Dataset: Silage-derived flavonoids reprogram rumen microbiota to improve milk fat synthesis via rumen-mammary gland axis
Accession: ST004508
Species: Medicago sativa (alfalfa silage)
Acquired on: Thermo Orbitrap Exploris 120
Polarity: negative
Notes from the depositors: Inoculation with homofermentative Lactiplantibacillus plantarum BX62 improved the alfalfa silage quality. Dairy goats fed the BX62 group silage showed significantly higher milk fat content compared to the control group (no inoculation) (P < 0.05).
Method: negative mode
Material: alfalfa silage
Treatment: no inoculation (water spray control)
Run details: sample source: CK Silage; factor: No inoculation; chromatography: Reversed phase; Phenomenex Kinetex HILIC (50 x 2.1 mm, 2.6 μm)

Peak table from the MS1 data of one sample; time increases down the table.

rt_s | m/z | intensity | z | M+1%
211 | 474.251 | 1.4e6 | - | -
211 | 271.023 | 1.2e6 | - | -
211 | 363.237 | 1.2e6 | - | -
211 | 423.168 | 1.2e6 | - | -
211 | 989.209 | 1.1e6 | - | -
211 | 643.265 | 1.1e6 | - | -
211 | 209.117 | 9.7e5 | - | -
212 | 365.041 | 6.8e6 | 1 | 18
212 | 451.162 | 5.6e6 | 1 | 28
212 | 73.350 | 4.7e6 | - | -
212 | 88.988 | 4.4e6 | - | -
212 | 876.442 | 4.1e6 | - | -
212 | 77.236 | 3.5e6 | - | -
212 | 562.239 | 2.9e6 | 2 | 54
212 | 478.731 | 2.8e6 | 2 | 48
212 | 441.117 | 2.8e6 | - | -
212 | 619.154 | 2.7e6 | 1 | 30
212 | 419.060 | 2.7e6 | - | -
212 | 667.197 | 2.3e6 | - | -
212 | 401.181 | 2.2e6 | - | -
212 | 420.206 | 2.2e6 | 2 | 48
212 | 205.050 | 2.2e6 | - | -
212 | 681.119 | 2.2e6 | - | -
212 | 1114.522 | 2.1e6 | 2 | 120
212 | 949.487 | 2.0e6 | 2 | 136
212 | 82.267 | 1.5e6 | - | -
212 | 884.455 | 1.5e6 | - | -
212 | 877.953 | 1.5e6 | - | -
212 | 403.065 | 1.4e6 | - | -
212 | 877.314 | 1.3e6 | - | -
212 | 77.347 | 1.1e6 | - | -
212 | 369.154 | 1.0e6 | - | -
212 | 1125.485 | 6.6e6 | 1 | 57
212 | 414.247 | 3.8e6 | 1 | 27
212 | 257.138 | 2.7e6 | - | -
212 | 319.164 | 1.8e6 | - | -
212 | 415.191 | 1.5e6 | - | -
212 | 655.274 | 1.4e6 | - | -
212 | 159.102 | 1.4e6 | - | -
212 | 515.248 | 1.3e6 | - | -
212 | 605.139 | 1.3e6 | - | -
212 | 643.107 | 1.2e6 | - | -
212 | 328.057 | 9.4e5 | - | -
212 | 855.211 | 7.1e6 | 1 | 46
212 | 795.916 | 5.8e6 | 1 | 36
212 | 519.243 | 3.5e6 | - | -
212 | 347.176 | 2.7e6 | 2 | 42
212 | 1041.488 | 2.2e6 | 2 | 104
212 | 671.267 | 1.7e6 | - | -
212 | 796.285 | 1.6e6 | 2 | 103
212 | 519.207 | 1.5e6 | - | -
212 | 517.227 | 1.4e6 | - | -
212 | 515.299 | 1.3e6 | - | -
212 | 336.147 | 1.2e6 | - | -
212 | 638.805 | 1.1e6 | - | -
212 | 573.253 | 1.0e6 | - | -
212 | 331.211 | 9.4e5 | - | -
212 | 1032.029 | 9.3e5 | - | -
213 | 957.505 | 6.3e6 | 1 | 65
213 | 361.222 | 4.4e6 | 1 | 21
213 | 727.276 | 2.5e6 | 2 | 93
213 | 183.102 | 2.3e6 | - | -
213 | 566.128 | 1.5e6 | - | -
213 | 599.213 | 1.4e6 | - | -
213 | 250.071 | 1.1e6 | - | -
213 | 533.220 | 9.9e5 | - | -
213 | 523.244 | 9.8e5 | - | -
213 | 304.121 | 3.0e6 | - | -
213 | 285.075 | 1.7e6 | - | -
213 | 139.112 | 1.5e6 | - | -
213 | 727.149 | 1.3e6 | - | -
213 | 781.281 | 1.3e6 | 2 | 72
213 | 663.372 | 1.0e6 | - | -
213 | 447.001 | 9.7e5 | - | -
213 | 767.143 | 6.3e6 | 1 | 40
213 | 456.258 | 5.5e6 | 1 | 24
213 | 675.133 | 5.0e6 | 1 | 37
213 | 165.055 | 4.3e6 | - | -
213 | 461.050 | 2.6e6 | - | -
213 | 601.132 | 2.5e6 | 1 | 46
213 | 449.146 | 2.4e6 | - | -
213 | 230.139 | 2.2e6 | - | -
213 | 446.220 | 2.1e6 | - | -
213 | 374.162 | 1.7e6 | - | -
213 | 430.226 | 1.5e6 | 1 | 45
213 | 257.102 | 1.3e6 | - | -
213 | 825.201 | 1.3e6 | - | -
213 | 293.102 | 1.3e6 | - | -
213 | 349.175 | 1.3e6 | - | -
213 | 657.290 | 1.3e6 | - | -
213 | 697.209 | 1.1e6 | - | -
213 | 435.186 | 1.0e6 | - | -
213 | 637.117 | 9.6e5 | - | -
214 | 343.044 | 4.7e6 | - | -
214 | 421.316 | 4.2e6 | 1 | 25
214 | 1011.216 | 3.8e6 | 1 | 60
214 | 428.263 | 3.6e6 | 1 | 26
214 | 344.242 | 2.9e6 | - | -
214 | 315.180 | 2.6e6 | - | -
214 | 313.071 | 2.2e6 | - | -
214 | 257.175 | 1.8e6 | - | -
214 | 272.185 | 1.5e6 | - | -
214 | 507.091 | 1.5e6 | - | -
214 | 625.277 | 1.2e6 | 2 | 95
214 | 327.089 | 1.0e6 | - | -
214 | 317.113 | 1.0e6 | - | -
214 | 711.110 | 9.9e5 | - | -
214 | 424.290 | 9.3e5 | - | -
214 | 361.295 | 9.3e5 | - | -
214 | 501.752 | 9.1e5 | - | -
214 | 397.270 | 3.2e6 | - | -
214 | 193.086 | 2.6e6 | - | -
214 | 181.050 | 2.2e6 | - | -
214 | 463.066 | 1.6e6 | - | -
214 | 296.095 | 1.3e6 | - | -
214 | 683.282 | 1.0e6 | 2 | 75
214 | 315.216 | 7.2e6 | 1 | 23
214 | 492.245 | 6.6e6 | 2 | 55
214 | 255.123 | 6.2e6 | - | -
214 | 471.240 | 3.5e6 | 2 | 57
214 | 692.124 | 2.3e6 | - | -
214 | 377.068 | 2.1e6 | 2 | 37
214 | 361.083 | 1.7e6 | - | -
214 | 422.274 | 1.6e6 | - | -
214 | 363.193 | 1.6e6 | - | -
214 | 408.250 | 1.1e6 | - | -
214 | 432.294 | 1.0e6 | - | -
214 | 985.497 | 9.5e5 | - | -
215 | 395.255 | 5.7e6 | 1 | 22
215 | 187.133 | 5.6e6 | 1 | 11
215 | 486.245 | 5.3e6 | 2 | 54
215 | 645.122 | 3.5e6 | 1 | 47
215 | 579.253 | 2.7e6 | 1 | 37
215 | 385.222 | 1.8e6 | - | -
215 | 340.068 | 1.5e6 | - | -
215 | 547.235 | 1.2e6 | - | -
215 | 425.198 | 1.0e6 | - | -
215 | 419.300 | 7.6e6 | 1 | 22
215 | 531.206 | 6.2e6 | 1 | 26
215 | 517.191 | 5.8e6 | 1 | 28
215 | 981.205 | 4.9e6 | 1 | 52
215 | 359.278 | 2.4e6 | - | -
215 | 571.123 | 1.9e6 | - | -
215 | 723.175 | 1.8e6 | - | -
215 | 941.472 | 1.6e6 | - | -
215 | 501.175 | 1.5e6 | - | -
215 | 315.144 | 1.4e6 | - | -
215 | 347.148 | 1.2e6 | - | -
215 | 755.211 | 1.2e6 | - | -
215 | 289.164 | 1.1e6 | - | -
215 | 420.258 | 1.1e6 | - | -
215 | 697.767 | 9.9e5 | - | -
215 | 489.269 | 9.5e5 | - | -
215 | 755.144 | 4.5e6 | 1 | 47
215 | 393.240 | 4.3e6 | - | -
215 | 1015.508 | 3.8e6 | 1 | 58
215 | 811.447 | 3.7e6 | 1 | 46
215 | 361.055 | 3.7e6 | - | -
215 | 417.284 | 3.3e6 | 1 | 27
215 | 239.128 | 2.7e6 | - | -
215 | 567.186 | 2.2e6 | - | -
215 | 357.263 | 1.6e6 | - | -
215 | 589.144 | 1.5e6 | - | -
215 | 291.159 | 1.4e6 | - | -
215 | 378.226 | 1.3e6 | - | -
215 | 503.190 | 1.2e6 | - | -
215 | 414.082 | 1.2e6 | - | -
215 | 641.257 | 1.1e6 | - | -
215 | 389.049 | 1.1e6 | - | -
215 | 285.169 | 1.0e6 | - | -
215 | 223.096 | 1.0e6 | - | -
215 | 337.164 | 9.9e5 | - | -
215 | 251.128 | 9.3e5 | - | -
215 | 256.126 | 9.1e5 | - | -
216 | 679.276 | 7.6e6 | 2 | 76
216 | 943.487 | 6.7e6 | 1 | 55
216 | 395.169 | 4.2e6 | 1 | 28
216 | 623.196 | 3.8e6 | 1 | 33
216 | 831.471 | 3.7e6 | 1 | 52
216 | 627.279 | 3.6e6 | 1 | 35
216 | 829.308 | 3.5e6 | 2 | 81
216 | 662.113 | 3.3e6 | 1 | 45
216 | 283.060 | 2.8e6 | - | -
216 | 373.258 | 2.7e6 | - | -
216 | 645.254 | 2.4e6 | 1 | 40
216 | 601.263 | 2.4e6 | 1 | 43
216 | 579.755 | 1.8e6 | - | -
216 | 388.269 | 1.6e6 | - | -
216 | 70.567 | 1.5e6 | - | -
216 | 1059.497 | 1.5e6 | 2 | 81
216 | 395.237 | 1.3e6 | - | -
216 | 381.057 | 1.3e6 | - | -
216 | 355.175 | 1.3e6 | - | -
216 | 595.764 | 1.2e6 | - | -
216 | 74.765 | 1.2e6 | - | -
216 | 447.193 | 1.2e6 | - | -
216 | 536.117 | 1.2e6 | - | -
216 | 340.186 | 1.2e6 | - | -
216 | 1111.509 | 1.1e6 | - | -
216 | 241.143 | 1.1e6 | - | -
